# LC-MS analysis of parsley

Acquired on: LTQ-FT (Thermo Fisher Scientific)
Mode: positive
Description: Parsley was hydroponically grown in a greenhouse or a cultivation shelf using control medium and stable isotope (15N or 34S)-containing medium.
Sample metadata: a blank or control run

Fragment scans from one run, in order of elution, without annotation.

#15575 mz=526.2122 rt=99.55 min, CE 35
peaks:
  199.0807: 164
  239.0152: 247
  266.2657: 207
  269.1516: 130
  295.1417: 163
  301.2627: 239
  338.1501: 130
  394.1846: 267
  399.3918: 198
  437.1797: 189
  437.9573: 271
  451.2963: 380
  452.2856: 262
  465.1371: 276
  466.2630: 152
  467.2705: 304
  480.3478: 245
  482.1415: 218
  490.3547: 255
  507.2530: 738
  508.4940: 697
  509.3401: 1000

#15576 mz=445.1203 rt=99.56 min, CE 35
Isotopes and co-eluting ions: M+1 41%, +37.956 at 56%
peaks:
  195.0952: 176
  197.0266: 141
  255.1753: 320
  311.3087: 161
  313.3117: 457
  329.2610: 149
  331.1236: 149
  332.2488: 162
  341.2055: 329
  371.0085: 159
  372.2849: 485
  373.2557: 165
  387.0899: 181
  389.3951: 630
  391.2706: 144
  408.3704: 149
  409.0475: 246
  413.0630: 193
  416.0870: 162
  426.3212: 1000
  427.3492: 952
  428.8564: 899

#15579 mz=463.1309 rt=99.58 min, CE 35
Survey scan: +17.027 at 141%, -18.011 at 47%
peaks:
  193.0981: 154
  193.9781: 194
  194.9738: 150
  207.1458: 329
  208.1436: 330
  221.1176: 196
  226.0210: 109
  233.0288: 133
  239.2356: 120
  269.3221: 105
  279.1484: 99
  305.2488: 129
  324.9100: 110
  349.3008: 140
  361.3611: 104
  388.9108: 151
  403.3414: 326
  404.3600: 144
  405.3643: 701
  427.2949: 176
  444.3157: 459
  445.3548: 1000

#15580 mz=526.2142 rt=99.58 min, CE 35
peaks:
  233.1494: 125
  261.0834: 84
  275.9852: 83
  296.2354: 87
  299.0732: 169
  333.3663: 83
  335.9463: 171
  361.1971: 83
  387.2725: 80
  396.2635: 145
  406.7998: 170
  410.6525: 198
  452.4084: 124
  465.6846: 220
  476.9902: 124
  477.8940: 121
  480.3717: 110
  481.2852: 109
  482.5251: 107
  507.3370: 692
  508.5532: 1000
  509.4114: 247

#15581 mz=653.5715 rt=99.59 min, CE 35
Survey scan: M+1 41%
peaks:
  200.9768: 121
  215.0102: 110
  219.0594: 225
  229.1110: 105
  323.3223: 128
  333.1406: 180
  355.2886: 96
  369.3452: 125
  383.2582: 260
  401.0591: 98
  465.5076: 135
  479.4008: 82
  523.3620: 115
  563.4777: 105
  565.5580: 100
  566.4468: 106
  575.6714: 84
  579.4738: 218
  593.3143: 104
  608.4417: 95
  635.5161: 1000
  636.4152: 121

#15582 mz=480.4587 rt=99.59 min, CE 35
peaks:
  200.1470: 108
  223.2142: 151
  235.2943: 266
  264.1798: 139
  267.1118: 184
  280.7863: 112
  309.1210: 219
  317.0423: 301
  353.0652: 116
  362.2277: 307
  363.1255: 152
  377.3938: 121
  380.3981: 196
  397.3786: 177
  405.9919: 112
  416.2575: 183
  420.3458: 547
  422.4268: 170
  423.4603: 375
  431.3761: 120
  462.3542: 1000
  463.5219: 979

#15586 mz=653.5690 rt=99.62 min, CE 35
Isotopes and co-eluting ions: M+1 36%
peaks:
  307.2731: 116
  323.3602: 155
  331.2322: 134
  351.4277: 170
  353.4205: 137
  369.2123: 131
  371.3478: 212
  377.1950: 151
  383.3397: 809
  389.2103: 210
  401.2669: 179
  418.8849: 131
  425.5167: 181
  495.3820: 142
  535.3271: 112
  579.4496: 177
  589.9588: 139
  593.1474: 196
  595.2244: 150
  607.2429: 127
  615.3159: 112
  635.3976: 1000

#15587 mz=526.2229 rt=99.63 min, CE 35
peaks:
  179.1298: 358
  208.8695: 316
  297.2281: 165
  327.1147: 221
  334.3638: 278
  340.2837: 308
  347.3536: 232
  352.1379: 209
  368.2447: 192
  376.3399: 164
  397.9697: 168
  416.7618: 281
  451.9719: 162
  465.3280: 170
  466.4056: 257
  467.7482: 499
  483.2466: 257
  494.3515: 549
  498.1468: 191
  507.2469: 601
  508.3675: 962
  509.3121: 1000

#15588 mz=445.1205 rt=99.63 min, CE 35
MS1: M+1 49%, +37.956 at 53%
peaks:
  191.0886: 114
  219.1312: 74
  239.2292: 107
  252.8106: 82
  255.1102: 147
  271.1232: 138
  301.2329: 145
  315.1827: 137
  316.2131: 84
  332.3384: 83
  362.2746: 232
  371.2932: 147
  372.3343: 80
  381.1563: 107
  384.9290: 99
  395.1147: 99
  400.7542: 138
  409.4108: 119
  416.3285: 159
  426.4222: 350
  427.4148: 647
  429.0923: 1000

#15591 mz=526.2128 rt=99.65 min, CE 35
peaks:
  236.2361: 140
  259.0773: 137
  282.1069: 135
  286.1471: 121
  327.2233: 169
  331.2056: 161
  333.3940: 107
  338.2769: 119
  368.4026: 184
  393.1906: 338
  407.2551: 136
  462.2313: 135
  466.3979: 163
  468.2320: 107
  480.5119: 199
  492.1948: 143
  497.8901: 279
  498.7538: 131
  507.2173: 619
  508.4321: 1000
  509.3101: 369
  517.1965: 109

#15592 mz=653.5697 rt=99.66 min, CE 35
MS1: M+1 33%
peaks:
  200.8673: 161
  219.1778: 103
  233.1447: 76
  279.2646: 92
  319.0428: 82
  331.2052: 96
  351.2141: 166
  353.2850: 79
  355.2668: 147
  371.4583: 151
  383.2996: 711
  389.3411: 276
  401.0691: 282
  407.0088: 95
  421.5074: 95
  535.1857: 93
  539.5406: 137
  549.2990: 85
  565.4336: 189
  593.3742: 147
  617.4810: 113
  635.4103: 1000

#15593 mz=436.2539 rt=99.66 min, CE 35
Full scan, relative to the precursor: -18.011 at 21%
peaks:
  132.9242: 132
  207.1549: 115
  216.7892: 115
  250.2218: 115
  265.9735: 190
  288.1595: 210
  291.3455: 243
  316.1646: 155
  348.0109: 194
  363.1424: 131
  373.0065: 238
  374.4567: 143
  376.3315: 156
  377.1530: 284
  378.1685: 129
  380.3875: 177
  395.1658: 329
  400.8813: 206
  404.8264: 224
  417.9961: 1000
  418.7310: 228
  419.4247: 286

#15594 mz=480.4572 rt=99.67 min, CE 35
peaks:
  164.1323: 79
  234.1706: 171
  248.7875: 85
  262.1683: 83
  266.9356: 135
  278.2097: 91
  284.9815: 91
  352.4025: 86
  364.4483: 151
  366.3732: 115
  386.1559: 89
  393.4519: 114
  394.3270: 100
  421.1666: 150
  422.4884: 538
  423.2326: 396
  424.4886: 141
  431.2110: 123
  438.7703: 117
  445.1886: 291
  462.5537: 1000
  463.4285: 394

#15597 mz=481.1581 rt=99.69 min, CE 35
peaks:
  206.9936: 118
  235.0268: 130
  249.1975: 206
  277.1532: 147
  293.3106: 254
  307.3382: 113
  333.0614: 242
  353.1342: 116
  363.3408: 264
  392.4322: 139
  393.4050: 770
  401.4126: 195
  407.4071: 385
  409.6676: 145
  419.4748: 242
  421.4022: 672
  423.3966: 747
  435.2422: 411
  440.3173: 113
  445.1296: 258
  462.3807: 592
  463.4034: 1000

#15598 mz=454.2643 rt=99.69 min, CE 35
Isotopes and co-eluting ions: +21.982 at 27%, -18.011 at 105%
peaks:
  187.1943: 129
  192.9007: 121
  212.0867: 357
  221.2637: 121
  267.3333: 112
  290.1351: 135
  293.1735: 106
  295.2091: 178
  310.2911: 163
  319.1915: 298
  323.1942: 163
  343.9667: 178
  348.9713: 112
  368.1736: 205
  394.1331: 331
  395.4356: 121
  396.3612: 770
  410.3749: 238
  424.4456: 247
  425.6959: 214
  435.8233: 1000
  437.4673: 120

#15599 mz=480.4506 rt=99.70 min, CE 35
peaks:
  193.1297: 84
  291.3374: 103
  297.1190: 131
  314.2874: 87
  321.2980: 118
  331.1735: 129
  346.3564: 189
  362.2582: 88
  369.1156: 119
  406.9662: 130
  419.2475: 150
  420.2039: 209
  421.3158: 251
  422.7214: 341
  427.1195: 106
  434.3221: 157
  437.4659: 86
  444.3493: 87
  445.5199: 137
  450.5349: 92
  462.3498: 1000
  463.3470: 366

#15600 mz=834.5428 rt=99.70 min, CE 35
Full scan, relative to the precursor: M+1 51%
peaks:
  313.2958: 320
  314.2831: 219
  317.3010: 210
  335.3912: 235
  495.4485: 143
  533.4346: 172
  539.3220: 203
  559.5405: 144
  561.7372: 165
  562.5705: 148
  573.5190: 276
  574.5630: 651
  575.5828: 279
  592.2616: 680
  609.2720: 391
  687.1224: 145
  708.9265: 159
  761.2971: 165
  782.2651: 290
  800.4059: 489
  817.5908: 1000
  818.4498: 833

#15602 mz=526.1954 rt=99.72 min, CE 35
peaks:
  195.2403: 195
  232.2369: 90
  239.2537: 102
  333.0965: 121
  335.3211: 119
  364.3011: 118
  366.3428: 90
  399.6987: 143
  438.2273: 98
  451.2906: 139
  467.2576: 277
  470.5455: 161
  476.3768: 134
  479.1578: 124
  488.1193: 120
  489.4232: 125
  494.3184: 88
  495.2298: 195
  505.4658: 183
  507.2983: 1000
  508.4780: 476
  509.3990: 479

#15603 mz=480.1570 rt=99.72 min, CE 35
peaks:
  229.2581: 158
  265.1905: 199
  297.1342: 151
  303.1083: 138
  308.8173: 140
  323.2383: 314
  338.9874: 292
  349.1161: 227
  351.3112: 521
  379.1125: 152
  393.3542: 238
  407.0191: 254
  409.3662: 222
  418.6515: 149
  421.2550: 514
  422.2898: 169
  423.1581: 502
  435.4189: 225
  444.2105: 159
  447.4823: 161
  462.4162: 364
  463.4619: 1000

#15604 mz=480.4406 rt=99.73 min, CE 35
peaks:
  156.8195: 180
  266.2274: 116
  277.0721: 138
  301.1330: 113
  309.1579: 114
  337.2688: 184
  379.2325: 243
  392.3979: 123
  393.2513: 171
  406.3971: 86
  418.3623: 397
  420.4507: 582
  421.8987: 240
  423.4776: 134
  434.1982: 158
  435.1165: 326
  438.2287: 146
  444.4711: 354
  446.4445: 106
  461.3647: 98
  462.4832: 1000
  463.4434: 349

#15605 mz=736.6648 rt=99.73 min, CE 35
peaks:
  325.9695: 257
  352.3116: 159
  424.2515: 202
  446.2436: 187
  466.6944: 224
  491.4684: 145
  521.5931: 161
  535.4631: 202
  548.2614: 294
  570.4349: 200
  578.5602: 209
  644.5372: 164
  662.2725: 154
  672.4433: 170
  676.0152: 650
  676.7109: 170
  683.3929: 273
  691.4457: 215
  701.3098: 156
  718.4634: 1000
  719.3290: 283
  719.9337: 155

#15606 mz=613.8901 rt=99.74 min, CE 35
peaks:
  193.1707: 202
  282.8085: 281
  307.3787: 306
  334.1419: 238
  351.2139: 335
  365.2263: 349
  398.9937: 273
  423.6621: 216
  427.3398: 289
  439.1499: 373
  445.9733: 222
  482.7366: 243
  539.5031: 203
  552.3687: 273
  553.3621: 217
  570.3283: 220
  577.5579: 311
  578.2930: 578
  581.4316: 444
  595.0300: 714
  595.6689: 1000
  596.4725: 593

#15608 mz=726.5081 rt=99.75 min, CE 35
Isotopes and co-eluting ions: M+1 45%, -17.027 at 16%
peaks:
  241.1514: 110
  345.0270: 57
  352.1575: 45
  395.2417: 80
  464.6895: 55
  468.4299: 71
  477.3978: 46
  497.5287: 47
  590.0622: 77
  597.3913: 1000
  619.8312: 54
  627.5203: 62
  631.7384: 51
  655.4911: 69
  673.0294: 61
  681.3798: 65
  684.5802: 46
  691.2214: 79
  695.3353: 52
  696.3526: 66
  708.6094: 226
  709.2919: 195

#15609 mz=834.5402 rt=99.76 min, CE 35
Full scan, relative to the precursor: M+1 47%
peaks:
  267.0366: 35
  335.2130: 310
  415.0997: 43
  416.8801: 50
  433.1071: 35
  507.1324: 65
  539.3868: 226
  561.2048: 138
  573.5497: 451
  591.4845: 321
  608.0253: 76
  615.4965: 46
  660.6638: 44
  674.5989: 56
  745.6155: 66
  763.7662: 103
  781.4907: 76
  798.9330: 110
  799.5666: 166
  817.0425: 1000
  817.8112: 39
  818.6628: 36

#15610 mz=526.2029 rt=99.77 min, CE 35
peaks:
  255.1751: 139
  274.1978: 216
  307.1500: 149
  327.2399: 242
  366.3561: 144
  380.3359: 144
  381.3634: 251
  391.1630: 145
  393.4484: 97
  410.4982: 144
  451.5364: 105
  462.2883: 209
  480.4399: 223
  483.0123: 218
  489.0071: 271
  490.2591: 333
  491.1732: 170
  496.2095: 144
  499.2880: 118
  507.2913: 632
  508.2647: 295
  509.1043: 1000

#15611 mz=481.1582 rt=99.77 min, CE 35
peaks:
  165.8968: 144
  238.2824: 191
  251.1110: 257
  253.1721: 302
  295.2936: 203
  311.0141: 212
  318.2297: 149
  319.2751: 198
  335.1369: 412
  355.3702: 206
  363.0899: 235
  367.2810: 361
  377.2773: 450
  393.3625: 505
  403.3069: 146
  423.4043: 402
  426.2651: 277
  435.0933: 269
  435.7763: 158
  437.3617: 185
  462.4671: 934
  463.3366: 1000

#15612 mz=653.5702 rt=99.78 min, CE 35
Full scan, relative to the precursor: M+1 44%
peaks:
  201.1248: 128
  228.9931: 92
  289.1336: 98
  299.1862: 90
  341.3894: 99
  367.3033: 106
  383.0753: 184
  384.2913: 203
  389.4178: 131
  407.1046: 84
  465.2308: 100
  531.3848: 85
  533.2278: 107
  552.2814: 132
  573.7208: 137
  577.2900: 131
  587.2341: 90
  601.4203: 182
  605.2575: 120
  618.9708: 338
  636.5477: 1000
  637.2894: 243

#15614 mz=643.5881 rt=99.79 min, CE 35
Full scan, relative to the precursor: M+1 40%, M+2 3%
peaks:
  213.0017: 148
  305.0502: 164
  310.0643: 89
  323.2034: 90
  333.2193: 102
  343.0679: 106
  372.1810: 119
  407.0724: 90
  441.1717: 151
  448.1411: 88
  457.5576: 101
  502.2435: 95
  503.2783: 119
  526.9315: 140
  570.0107: 137
  584.5373: 110
  586.0463: 172
  591.1187: 378
  600.3794: 284
  608.9008: 367
  626.4503: 497
  627.3138: 1000

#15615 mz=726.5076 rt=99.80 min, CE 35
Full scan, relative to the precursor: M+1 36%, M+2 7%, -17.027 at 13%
peaks:
  308.0489: 68
  313.0766: 101
  401.0404: 52
  417.0331: 82
  423.6822: 84
  446.1982: 60
  478.4095: 94
  484.4807: 52
  492.8514: 102
  552.8697: 58
  597.3814: 1000
  622.3395: 50
  636.6628: 125
  641.2013: 52
  647.4138: 52
  649.1531: 82
  668.9112: 71
  677.2790: 67
  691.1354: 197
  695.1480: 80
  708.5483: 669
  709.4567: 299

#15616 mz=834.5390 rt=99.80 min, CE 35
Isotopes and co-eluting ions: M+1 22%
peaks:
  243.2010: 89
  313.2999: 416
  317.1379: 48
  335.2414: 540
  465.1320: 95
  539.2358: 195
  555.6196: 48
  561.3141: 351
  563.5555: 52
  573.4308: 1000
  589.2667: 88
  591.2831: 807
  592.5863: 42
  608.4612: 62
  615.6390: 69
  664.4907: 46
  745.3127: 132
  763.4203: 40
  773.9969: 43
  781.0906: 111
  799.4531: 538
  817.0798: 729

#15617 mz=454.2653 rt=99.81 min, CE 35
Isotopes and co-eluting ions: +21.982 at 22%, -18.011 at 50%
peaks:
  151.1141: 130
  183.1198: 116
  252.1158: 86
  266.1917: 171
  270.2883: 108
  294.2863: 250
  309.3329: 117
  312.3791: 206
  323.3435: 103
  352.4352: 189
  363.8356: 112
  366.3061: 101
  381.3463: 184
  385.4509: 100
  394.1441: 278
  396.3313: 337
  397.9650: 175
  406.1028: 99
  422.2681: 126
  435.3071: 231
  436.4878: 1000
  437.3916: 237

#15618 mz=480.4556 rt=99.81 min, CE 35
peaks:
  291.2490: 165
  307.3166: 339
  308.1254: 119
  334.2103: 211
  335.2346: 133
  344.8594: 125
  349.1187: 152
  359.3242: 292
  379.2618: 253
  380.9825: 219
  385.3295: 182
  395.4113: 163
  420.3063: 464
  423.3846: 147
  424.2084: 159
  434.2993: 304
  435.0243: 287
  445.3530: 243
  446.2018: 286
  451.4570: 178
  462.3506: 1000
  463.3048: 690

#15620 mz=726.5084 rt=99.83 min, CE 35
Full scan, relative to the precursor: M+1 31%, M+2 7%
peaks:
  323.2707: 79
  363.3477: 67
  377.1101: 59
  415.2156: 65
  473.3299: 64
  476.3620: 70
  483.1946: 56
  559.1918: 73
  597.4796: 1000
  636.6744: 73
  647.4258: 57
  651.6537: 104
  654.8184: 70
  664.6345: 85
  666.4315: 160
  672.9337: 78
  673.7551: 128
  680.5323: 148
  690.5115: 156
  695.5990: 150
  707.7326: 162
  709.0756: 652

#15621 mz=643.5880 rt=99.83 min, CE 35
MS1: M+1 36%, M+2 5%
peaks:
  235.1308: 141
  257.2868: 93
  278.9970: 89
  309.2420: 91
  350.2931: 138
  364.8043: 92
  381.3746: 95
  401.2266: 105
  448.5126: 127
  461.4389: 90
  527.1629: 110
  528.3879: 103
  567.3484: 99
  575.2723: 168
  584.0132: 300
  598.3541: 171
  601.5839: 109
  608.4382: 174
  609.2468: 204
  625.8036: 130
  626.4770: 566
  627.4070: 1000

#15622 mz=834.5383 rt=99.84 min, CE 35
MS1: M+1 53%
peaks:
  261.2366: 73
  295.1572: 59
  313.3116: 728
  335.2021: 456
  355.9601: 65
  477.3663: 61
  538.7592: 85
  539.5258: 240
  546.2139: 64
  561.3368: 506
  573.4958: 931
  590.6441: 155
  591.4518: 810
  645.5826: 72
  686.4343: 64
  703.2731: 83
  745.0815: 119
  781.5502: 233
  799.2768: 457
  799.9006: 74
  816.5646: 267
  817.3327: 1000

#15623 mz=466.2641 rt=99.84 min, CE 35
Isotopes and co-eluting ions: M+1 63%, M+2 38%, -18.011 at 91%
peaks:
  135.0558: 233
  159.0920: 131
  208.9367: 126
  287.0543: 113
  308.3518: 218
  323.2583: 135
  324.3602: 190
  333.3017: 133
  349.9594: 155
  364.2081: 108
  382.3168: 109
  405.2607: 134
  406.4108: 253
  407.2633: 374
  408.3104: 168
  409.2394: 170
  412.2539: 142
  430.4500: 571
  431.2121: 190
  437.7743: 255
  447.4852: 1000
  448.3615: 960

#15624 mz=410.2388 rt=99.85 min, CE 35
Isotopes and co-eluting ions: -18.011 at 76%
peaks:
  139.1218: 70
  214.9090: 88
  240.3017: 60
  241.1953: 86
  242.0080: 176
  252.1969: 66
  255.1675: 70
  265.2347: 82
  269.1613: 87
  277.0150: 64
  295.1744: 231
  302.7569: 87
  307.1444: 64
  310.2519: 57
  351.3456: 93
  352.3844: 100
  367.4037: 124
  368.2942: 96
  374.3235: 158
  391.2614: 568
  392.3494: 1000
  393.4073: 227

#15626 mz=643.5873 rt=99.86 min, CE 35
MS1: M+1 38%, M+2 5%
peaks:
  207.1534: 292
  305.7827: 310
  347.1625: 315
  383.0753: 833
  405.2205: 308
  441.7798: 337
  499.1445: 280
  523.1205: 288
  556.0731: 347
  557.3367: 292
  577.3568: 336
  583.6294: 912
  586.5900: 874
  591.1794: 354
  595.0344: 420
  599.9437: 322
  600.6879: 352
  608.5863: 720
  609.3543: 330
  626.3875: 834
  627.0394: 691
  627.6465: 1000

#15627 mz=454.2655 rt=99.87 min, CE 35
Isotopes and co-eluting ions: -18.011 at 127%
peaks:
  157.1018: 231
  167.0018: 122
  182.0759: 260
  184.9146: 160
  195.0276: 150
  256.1302: 118
  281.0997: 194
  282.2010: 229
  292.3284: 273
  295.3102: 235
  332.3974: 157
  338.2458: 179
  348.1169: 142
  380.0891: 186
  383.3609: 128
  398.2928: 127
  411.2699: 245
  413.3584: 222
  417.3005: 135
  423.2617: 194
  436.4153: 1000
  437.0204: 169

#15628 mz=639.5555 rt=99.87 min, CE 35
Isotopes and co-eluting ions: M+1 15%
peaks:
  283.2789: 163
  369.3864: 174
  371.2159: 335
  373.0552: 83
  387.3029: 75
  389.3144: 653
  407.1653: 143
  451.3403: 119
  467.2713: 97
  481.3586: 107
  498.1725: 72
  523.2569: 101
  533.1757: 77
  535.4750: 63
  551.4873: 61
  565.3299: 142
  579.3237: 164
  580.6741: 92
  607.8343: 63
  611.5196: 189
  621.4178: 1000
  622.1943: 149

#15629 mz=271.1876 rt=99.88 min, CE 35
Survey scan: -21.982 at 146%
peaks:
  102.1342: 29
  123.8943: 74
  138.8320: 65
  146.9544: 87
  157.0035: 100
  165.1510: 45
  171.1356: 107
  173.1821: 68
  174.9228: 53
  200.2494: 24
  207.1750: 139
  211.2255: 37
  215.1371: 94
  225.0621: 100
  227.0820: 55
  229.0756: 61
  230.1338: 58
  235.2331: 250
  251.1623: 40
  253.1769: 1000
  254.2785: 232
  255.1192: 68

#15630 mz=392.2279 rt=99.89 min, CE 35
peaks:
  123.0075: 74
  139.9142: 60
  149.1128: 130
  218.1711: 136
  246.0827: 104
  271.7735: 82
  282.0797: 71
  290.2145: 263
  291.7766: 78
  294.8114: 107
  297.2171: 74
  313.0726: 60
  314.9264: 85
  319.2265: 63
  320.8409: 63
  322.2628: 110
  334.2351: 245
  346.2059: 244
  347.2427: 132
  374.1959: 1000
  375.2533: 454
  377.2182: 71

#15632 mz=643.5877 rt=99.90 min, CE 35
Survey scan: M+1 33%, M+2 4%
peaks:
  296.9680: 157
  348.2422: 147
  349.2707: 144
  355.2337: 216
  395.1898: 154
  401.2457: 137
  405.0724: 328
  421.4750: 173
  511.3369: 174
  512.3881: 152
  513.2237: 255
  543.2698: 242
  556.5610: 298
  566.3355: 272
  567.2258: 344
  569.5029: 250
  585.4708: 347
  589.6415: 160
  599.3324: 333
  608.1467: 199
  625.2421: 1000
  626.2138: 625

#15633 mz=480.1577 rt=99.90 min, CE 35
peaks:
  151.1317: 76
  291.3038: 75
  335.2471: 123
  347.1125: 126
  358.2958: 93
  364.7147: 106
  377.2235: 155
  391.3798: 177
  417.2458: 104
  419.3958: 381
  420.1449: 119
  421.4827: 192
  422.4095: 238
  423.6811: 81
  429.2646: 110
  433.1425: 163
  435.5169: 194
  443.3336: 100
  444.3205: 140
  447.4645: 147
  461.2651: 1000
  462.4239: 432

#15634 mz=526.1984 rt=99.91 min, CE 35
peaks:
  220.2634: 97
  270.3049: 112
  285.2588: 100
  319.3671: 123
  352.3633: 138
  355.1038: 115
  379.3521: 149
  409.1802: 151
  427.6860: 138
  430.3474: 131
  440.8476: 213
  451.3157: 206
  452.9879: 108
  463.1618: 148
  466.3585: 303
  467.4404: 320
  468.1338: 85
  471.4638: 142
  490.3726: 206
  507.8876: 484
  508.5450: 257
  509.1932: 1000

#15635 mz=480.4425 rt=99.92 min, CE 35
peaks:
  225.1629: 134
  277.8735: 142
  280.1458: 173
  309.2727: 169
  314.3628: 98
  320.8883: 173
  325.2603: 109
  327.2064: 263
  335.3147: 132
  349.3019: 120
  351.0246: 102
  375.0660: 215
  406.7609: 341
  418.3333: 354
  420.4326: 143
  421.3351: 273
  423.4068: 240
  430.9663: 127
  434.3786: 311
  444.3901: 177
  462.3654: 1000
  463.4113: 922

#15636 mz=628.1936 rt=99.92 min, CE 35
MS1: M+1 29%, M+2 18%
peaks:
  336.3211: 107
  350.8772: 116
  368.1644: 120
  375.3870: 402
  376.2422: 106
  415.1459: 146
  439.0725: 131
  472.2084: 215
  483.2527: 107
  498.2724: 133
  516.3828: 177
  536.0865: 119
  542.3196: 205
  563.8615: 200
  567.4710: 198
  568.6100: 123
  574.3970: 160
  581.4958: 136
  583.4417: 109
  584.3985: 140
  609.5237: 1000
  610.7315: 418

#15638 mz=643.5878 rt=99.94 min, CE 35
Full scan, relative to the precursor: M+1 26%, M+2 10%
peaks:
  269.1536: 379
  309.0607: 457
  323.0730: 343
  354.1486: 715
  355.3123: 549
  407.4508: 384
  441.4594: 413
  520.8551: 462
  529.2813: 337
  537.3270: 348
  541.6022: 416
  553.4479: 1000
  555.6242: 698
  568.9169: 407
  581.2831: 505
  583.7312: 455
  585.5552: 985
  596.6806: 739
  608.3230: 914
  611.6775: 874
  625.1973: 973
  625.8437: 746

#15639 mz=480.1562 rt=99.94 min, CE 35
peaks:
  164.8881: 143
  180.9600: 174
  193.1126: 177
  195.1391: 181
  248.3058: 132
  284.6964: 140
  291.2382: 245
  321.2065: 207
  347.0233: 139
  361.2947: 159
  375.2744: 208
  405.4091: 207
  417.4461: 341
  419.4945: 494
  420.3187: 362
  421.2481: 895
  423.9720: 147
  433.3269: 155
  444.3106: 261
  460.9153: 644
  462.3314: 1000
  463.3997: 144

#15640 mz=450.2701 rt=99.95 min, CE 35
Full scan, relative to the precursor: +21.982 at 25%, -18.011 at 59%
peaks:
  237.0817: 110
  250.0715: 173
  253.3068: 146
  277.9769: 165
  284.3068: 123
  293.1526: 104
  308.3324: 399
  334.2896: 220
  335.1933: 147
  336.3223: 249
  350.2947: 146
  358.3362: 320
  373.6591: 104
  376.7256: 305
  383.3189: 197
  386.7896: 116
  388.3512: 115
  390.7115: 352
  406.4320: 194
  431.7492: 780
  432.4056: 1000
  433.1702: 611

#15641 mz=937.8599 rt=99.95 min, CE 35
peaks:
  297.2375: 115
  384.9162: 95
  417.1843: 501
  431.1856: 1000
  440.8442: 82
  449.1834: 192
  461.3550: 63
  563.2589: 79
  641.8442: 91
  693.5074: 70
  697.4416: 143
  705.7805: 101
  731.5229: 88
  735.7159: 78
  746.4574: 91
  749.6295: 144
  845.5079: 159
  863.6755: 73
  877.8704: 234
  901.5818: 70
  919.6024: 552
  920.6348: 69

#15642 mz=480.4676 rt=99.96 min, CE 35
peaks:
  256.2347: 124
  275.2995: 99
  284.2894: 113
  295.2318: 180
  307.2828: 114
  308.1227: 82
  353.2128: 131
  379.4242: 208
  391.9646: 174
  392.7247: 202
  406.1503: 111
  417.9330: 92
  419.2923: 80
  421.4153: 203
  423.2099: 120
  426.9896: 89
  444.4458: 190
  445.4483: 183
  449.3620: 88
  451.1570: 162
  462.3179: 1000
  463.4930: 478

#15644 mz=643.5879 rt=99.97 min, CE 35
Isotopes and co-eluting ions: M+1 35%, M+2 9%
peaks:
  294.8338: 640
  325.1021: 322
  326.2206: 309
  370.7921: 418
  417.2801: 458
  452.4575: 344
  462.7215: 325
  511.1880: 312
  513.0347: 532
  529.0852: 272
  534.2077: 277
  543.3317: 339
  555.3666: 346
  569.5507: 315
  581.2480: 397
  583.3188: 466
  585.6001: 565
  594.2756: 272
  597.4803: 272
  625.0117: 1000
  625.6318: 726
  626.5036: 396

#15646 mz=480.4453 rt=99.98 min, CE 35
peaks:
  193.0150: 330
  244.9181: 274
  273.1188: 162
  285.0540: 160
  295.2508: 247
  321.2873: 230
  322.3798: 216
  337.4058: 360
  378.3197: 213
  406.4827: 175
  418.3290: 369
  419.1841: 185
  420.3087: 197
  421.7647: 226
  423.2691: 368
  434.3378: 237
  436.2774: 312
  444.6599: 147
  445.3037: 206
  453.4132: 290
  462.3603: 1000
  463.2370: 567

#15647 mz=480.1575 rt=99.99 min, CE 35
peaks:
  150.9850: 83
  164.8421: 84
  181.1546: 81
  191.1958: 82
  237.1105: 132
  262.9739: 107
  291.9864: 92
  295.2980: 141
  363.1783: 133
  364.4070: 97
  373.2236: 109
  375.6691: 165
  379.4034: 130
  389.0396: 93
  391.3405: 211
  417.3469: 162
  419.4198: 363
  420.4737: 211
  434.2971: 121
  443.3648: 129
  461.2981: 1000
  462.4269: 492

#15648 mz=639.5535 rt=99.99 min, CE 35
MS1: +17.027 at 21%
peaks:
  289.2868: 159
  311.2251: 239
  369.3644: 318
  371.1242: 555
  387.0876: 379
  388.7254: 202
  389.4252: 1000
  391.3297: 202
  407.3459: 214
  409.3016: 170
  421.4534: 150
  435.3797: 172
  471.4657: 155
  507.1738: 233
  523.7728: 170
  563.2228: 216
  579.1783: 304
  603.5255: 195
  611.4625: 356
  620.9085: 560
  621.5997: 971
  622.4783: 250

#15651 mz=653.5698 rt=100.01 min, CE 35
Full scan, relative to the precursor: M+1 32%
peaks:
  187.0423: 100
  190.9343: 94
  201.1127: 120
  215.1100: 116
  293.0315: 81
  311.3034: 111
  323.3030: 140
  341.2196: 92
  350.9351: 99
  369.3148: 136
  383.2208: 718
  389.3422: 164
  393.2810: 130
  401.3165: 203
  407.0056: 218
  409.2084: 82
  465.3289: 88
  505.5370: 163
  593.6278: 222
  600.2776: 96
  635.4981: 1000
  636.5535: 204

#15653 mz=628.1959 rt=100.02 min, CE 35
peaks:
  310.3051: 155
  321.2667: 340
  333.3110: 155
  375.4376: 1000
  412.2061: 161
  436.9035: 176
  455.3300: 312
  461.2995: 175
  468.3369: 198
  483.3515: 157
  497.3999: 228
  509.5219: 157
  516.8279: 281
  534.7598: 227
  553.0706: 183
  564.3183: 186
  568.5612: 295
  584.7189: 185
  593.3323: 285
  609.4297: 501
  610.2395: 985
  611.1503: 432

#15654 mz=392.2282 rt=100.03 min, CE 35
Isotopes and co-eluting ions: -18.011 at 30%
peaks:
  159.9120: 70
  184.8816: 149
  201.2151: 88
  226.2582: 54
  228.7686: 152
  244.9235: 54
  263.0515: 88
  266.2563: 51
  279.0884: 112
  297.0175: 99
  307.3589: 84
  316.1180: 106
  329.3605: 58
  331.3286: 116
  332.1553: 112
  334.3011: 350
  335.3537: 76
  338.1965: 61
  373.0256: 115
  374.2702: 1000
  375.0614: 227
  379.7138: 108

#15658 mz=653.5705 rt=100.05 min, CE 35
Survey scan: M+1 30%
peaks:
  201.1685: 284
  215.0107: 223
  271.2129: 174
  293.3200: 155
  365.2556: 183
  369.2724: 375
  383.3593: 938
  389.2154: 476
  400.8040: 211
  401.4089: 390
  443.4360: 202
  493.3265: 233
  523.2374: 312
  565.3728: 166
  579.3509: 314
  593.3287: 314
  599.4355: 203
  609.5213: 187
  617.2419: 277
  635.0056: 807
  635.6097: 1000
  636.4323: 171

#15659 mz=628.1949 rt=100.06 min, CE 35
peaks:
  279.2002: 190
  335.1873: 224
  351.2599: 245
  354.9839: 363
  371.2166: 247
  375.2840: 489
  421.5095: 251
  492.4651: 217
  508.0958: 248
  525.8128: 290
  535.8895: 250
  538.3097: 291
  539.4203: 321
  567.2188: 473
  569.6908: 413
  583.8301: 272
  585.3981: 373
  592.0113: 587
  593.0340: 678
  609.4643: 1000
  610.5406: 663
  611.5572: 228

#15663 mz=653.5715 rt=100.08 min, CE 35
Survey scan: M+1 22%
peaks:
  191.0794: 134
  229.1434: 139
  355.4369: 134
  368.9582: 131
  383.3058: 911
  385.1428: 137
  389.3133: 175
  395.2678: 133
  401.2783: 144
  406.9693: 232
  431.2475: 240
  465.5278: 163
  479.3159: 133
  521.4228: 152
  523.5153: 149
  565.4382: 171
  593.3843: 340
  595.3596: 164
  604.0532: 161
  607.6287: 154
  635.3511: 1000
  636.3986: 194

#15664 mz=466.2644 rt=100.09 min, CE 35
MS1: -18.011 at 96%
peaks:
  235.0795: 109
  265.1685: 60
  277.2073: 39
  278.1621: 64
  306.9675: 80
  308.1477: 71
  321.3697: 75
  322.1548: 47
  326.3817: 91
  336.1204: 83
  339.1824: 130
  352.3285: 44
  361.1465: 47
  378.4238: 73
  379.1549: 57
  403.1266: 45
  406.7492: 51
  417.3005: 83
  423.3539: 100
  430.2666: 147
  432.1869: 58
  448.3270: 1000
